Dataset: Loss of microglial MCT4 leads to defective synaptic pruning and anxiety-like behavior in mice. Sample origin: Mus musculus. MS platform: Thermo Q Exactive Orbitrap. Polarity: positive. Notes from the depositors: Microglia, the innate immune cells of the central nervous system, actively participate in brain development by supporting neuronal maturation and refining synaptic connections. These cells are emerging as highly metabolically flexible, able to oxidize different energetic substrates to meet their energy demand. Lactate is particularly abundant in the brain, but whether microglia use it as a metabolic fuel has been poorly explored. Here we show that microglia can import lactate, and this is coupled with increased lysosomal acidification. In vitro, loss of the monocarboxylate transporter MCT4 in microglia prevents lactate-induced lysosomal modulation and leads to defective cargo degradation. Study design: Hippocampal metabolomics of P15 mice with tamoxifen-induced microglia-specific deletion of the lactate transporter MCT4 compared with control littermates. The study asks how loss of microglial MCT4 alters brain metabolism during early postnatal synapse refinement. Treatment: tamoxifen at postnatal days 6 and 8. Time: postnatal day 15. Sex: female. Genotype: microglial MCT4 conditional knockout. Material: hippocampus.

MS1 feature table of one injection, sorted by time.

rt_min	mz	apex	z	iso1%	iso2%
1.96	137.046	1.3e4	-	-	-
1.96	107.060	1.2e4	-	-	-
1.96	307.212	1.1e4	-	-	-
1.96	679.511	1.0e4	-	-	-
1.96	214.180	6.0e4	-	-	-
1.96	99.081	4.1e4	-	-	-
1.97	388.227	4.0e5	1	24	3
1.97	109.023	2.8e5	-	-	-
1.97	242.926	1.4e4	-	-	-
1.98	125.096	1.5e4	-	-	-
1.98	443.756	1.2e4	-	-	-
1.98	729.524	8.8e3	-	-	-
1.98	770.510	6.0e3	-	-	-
1.98	381.330	5.8e3	-	-	-
1.98	110.522	1.7e5	-	-	-
1.98	89.507	1.5e5	-	-	-
1.98	85.067	3.2e4	-	-	-
1.98	331.248	2.5e4	-	-	-
1.98	166.112	1.7e4	-	-	-
1.98	156.042	9.4e3	-	-	-
1.98	364.358	8.6e3	-	-	-
1.98	313.238	8.5e3	-	-	-
1.98	772.526	8.4e3	-	-	-
1.99	404.222	6.0e4	1	20	-
1.99	482.324	2.5e4	1	28	-
1.99	418.238	1.9e4	-	-	-
1.99	360.275	1.1e4	-	-	-
1.99	856.578	9.7e3	-	-	-
1.99	89.953	9.3e3	-	-	-
1.99	748.613	7.1e3	-	-	-
1.99	812.045	6.9e3	-	-	-
1.99	779.542	6.8e3	-	-	-
1.99	775.038	6.3e3	-	-	-
2.00	246.152	5.8e4	-	-	-
2.00	566.346	6.2e3	-	-	-
2.00	163.076	6.0e4	-	-	-
2.00	261.110	4.6e4	-	-	-
2.00	136.022	1.1e4	-	-	-
2.01	228.196	7.9e4	-	-	-
2.02	304.300	1.5e4	1	30	-
2.02	398.327	1.3e4	-	-	-
2.02	296.147	6.1e3	-	-	-
2.03	496.340	2.3e5	1	28	4
2.03	223.064	8.0e4	-	-	-
2.03	518.322	6.8e3	-	-	-
2.03	316.248	3.7e3	-	-	-
2.03	276.199	3.3e3	-	-	-
2.04	325.238	1.8e4	-	-	-
2.05	154.990	1.9e5	-	-	-
2.05	418.238	2.4e4	-	-	-
2.05	173.079	1.1e4	-	-	-
2.05	233.079	5.2e3	-	-	-
2.05	90.507	3.4e3	-	-	-
2.05	401.748	3.0e3	-	-	-
2.05	864.648	2.9e3	-	-	-
2.05	407.249	2.5e3	-	-	-
2.05	90.009	2.5e3	-	-	-
2.06	144.982	3.4e5	-	-	-
2.06	307.227	3.4e4	1	23	-
2.06	81.505	1.3e4	-	-	-
2.06	81.617	1.2e4	-	-	-
2.06	760.514	1.0e4	-	-	-
2.06	217.105	1.0e4	-	-	-
2.06	84.731	8.2e3	-	-	-
2.06	84.066	6.3e3	-	-	-
2.06	84.284	6.1e3	-	-	-
2.06	780.590	5.4e3	-	-	-
2.06	132.003	4.2e3	-	-	-
2.06	844.527	3.5e3	-	-	-
2.06	87.173	3.4e3	-	-	-
2.06	727.545	3.4e3	-	-	-
2.06	822.531	3.2e3	-	-	-
2.06	189.053	3.2e3	-	-	-
2.06	701.560	3.1e3	-	-	-
2.06	80.501	3.0e3	-	-	-
2.06	454.426	2.9e3	-	-	-
2.06	88.171	2.8e3	-	-	-
2.06	85.393	2.6e3	-	-	-
2.06	796.620	2.2e3	-	-	-
2.06	326.887	2.1e3	-	-	-
2.07	289.216	2.0e4	1	22	-
2.07	878.570	6.3e3	-	-	-
2.07	728.557	4.0e3	-	-	-
2.07	730.594	3.4e3	-	-	-
2.07	83.392	3.3e3	-	-	-
2.07	174.938	2.9e3	-	-	-
2.07	158.154	1.3e5	-	-	-
2.07	267.174	1.6e4	-	-	-
2.07	743.543	4.0e3	-	-	-
2.07	80.502	2.8e3	-	-	-
2.07	97.969	2.1e3	-	-	-
2.08	415.212	9.0e4	1	25	-
2.08	343.296	1.1e4	-	-	-
2.08	119.086	8.3e3	-	-	-
2.08	602.273	4.8e3	-	-	-
2.09	252.232	6.0e3	-	-	-
2.09	374.212	4.0e3	-	-	-
2.09	813.685	2.3e3	-	-	-
2.09	818.568	2.2e3	-	-	-
2.11	343.267	7.4e3	-	-	-
2.11	815.541	4.2e3	-	-	-
2.11	133.033	2.3e3	-	-	-
2.11	296.259	2.2e3	-	-	-
2.11	129.959	2.2e3	-	-	-
2.11	120.026	2.2e3	-	-	-
2.11	411.264	2.1e3	-	-	-
2.12	812.522	1.9e4	1	64	-
2.12	87.399	5.5e3	-	-	-
2.12	84.284	4.0e3	-	-	-
2.12	89.953	3.7e3	-	-	-
2.12	375.215	3.3e3	-	-	-
2.12	143.061	3.3e3	-	-	-
2.12	314.269	3.0e3	-	-	-
2.12	87.622	2.8e3	-	-	-
2.12	400.272	2.4e3	-	-	-
2.13	268.227	6.2e3	-	-	-
2.13	338.342	5.6e3	-	-	-
2.13	180.045	3.7e3	-	-	-
2.13	292.228	3.1e3	-	-	-
2.13	199.030	2.5e3	-	-	-
2.13	88.171	2.3e3	-	-	-
2.13	433.725	2.1e3	-	-	-
2.13	374.319	4.5e3	-	-	-
2.14	278.248	5.6e3	-	-	-
2.16	413.306	2.7e3	-	-	-
2.17	140.082	5.5e4	-	-	-
2.17	195.102	1.4e4	-	-	-
2.17	179.093	1.2e4	-	-	-
2.17	294.243	5.7e3	-	-	-
2.18	81.729	2.2e3	-	-	-
2.19	144.982	4.2e5	-	-	-
2.19	105.042	1.2e5	-	-	-
2.19	74.071	3.2e4	-	-	-
2.19	409.347	4.0e3	-	-	-
2.19	87.399	3.4e3	-	-	-
2.19	115.070	2.7e3	-	-	-
2.19	296.213	2.5e3	-	-	-
2.19	89.953	2.4e3	-	-	-
2.19	84.508	3.3e4	-	-	-
2.19	522.356	1.5e4	-	-	-
2.19	798.541	1.0e4	-	-	-
2.19	448.342	8.8e3	1	30	-
2.19	87.062	5.8e3	-	-	-
2.19	81.617	4.7e3	-	-	-
2.19	186.186	3.9e3	-	-	-
2.19	84.284	2.7e3	-	-	-
2.19	89.729	2.6e3	-	-	-
2.21	281.190	9.4e3	-	-	-
2.22	280.264	7.2e4	1	20	-
2.22	263.237	3.7e3	-	-	-
2.22	251.180	2.1e3	-	-	-
2.23	84.064	5.4e4	-	-	-
2.24	267.173	2.4e4	1	10	-
2.24	256.152	6.2e3	-	-	-
2.24	385.347	6.1e3	-	-	-
2.24	375.215	4.9e3	-	-	-
2.24	410.849	3.1e3	-	-	-
2.24	229.929	3.1e3	-	-	-
2.24	295.227	3.1e3	-	-	-
2.24	302.306	2.1e3	-	-	-
2.25	74.071	3.9e4	-	-	-
2.25	279.232	2.2e3	-	-	-
2.25	163.076	6.9e4	-	-	-
2.25	296.259	5.2e4	1	17	-
2.25	365.137	3.2e4	-	-	-
2.25	343.155	3.1e4	-	-	-
2.25	360.181	1.3e4	-	-	-
2.25	200.201	1.0e4	-	-	-
2.25	118.065	6.2e3	-	-	-
2.25	342.337	4.9e3	-	-	-
2.25	844.526	4.3e3	-	-	-
2.25	523.360	3.9e3	-	-	-
2.26	140.082	7.0e4	-	-	-
2.26	113.071	4.4e4	-	-	-
2.26	81.045	4.0e4	-	-	-
2.26	85.040	1.9e4	-	-	-
2.26	71.061	1.3e4	-	-	-
2.26	117.066	1.3e4	-	-	-
2.26	179.093	1.1e4	-	-	-
2.26	75.055	6.5e3	-	-	-
2.26	173.079	6.4e3	-	-	-
2.26	318.241	3.1e3	-	-	-
2.26	213.955	2.8e3	-	-	-
2.27	84.058	1.6e4	-	-	-
2.27	144.977	5.2e3	-	-	-
2.27	145.980	4.6e3	-	-	-
2.27	144.977	4.5e3	-	-	-
2.27	561.092	3.1e3	-	-	-
2.27	144.988	3.1e3	-	-	-
2.27	89.729	2.2e3	-	-	-
2.28	105.042	1.7e5	-	-	-
2.28	152.047	3.1e3	-	-	-
2.29	226.217	2.3e4	-	-	-
2.30	519.139	5.8e3	1	44	-
2.30	124.087	7.7e4	-	-	-
2.30	140.082	4.8e4	-	-	-
2.30	557.095	4.0e4	1	52	50
2.30	536.166	2.0e4	1	46	29
2.30	179.093	1.6e4	-	-	-
2.30	111.020	1.6e4	-	-	-
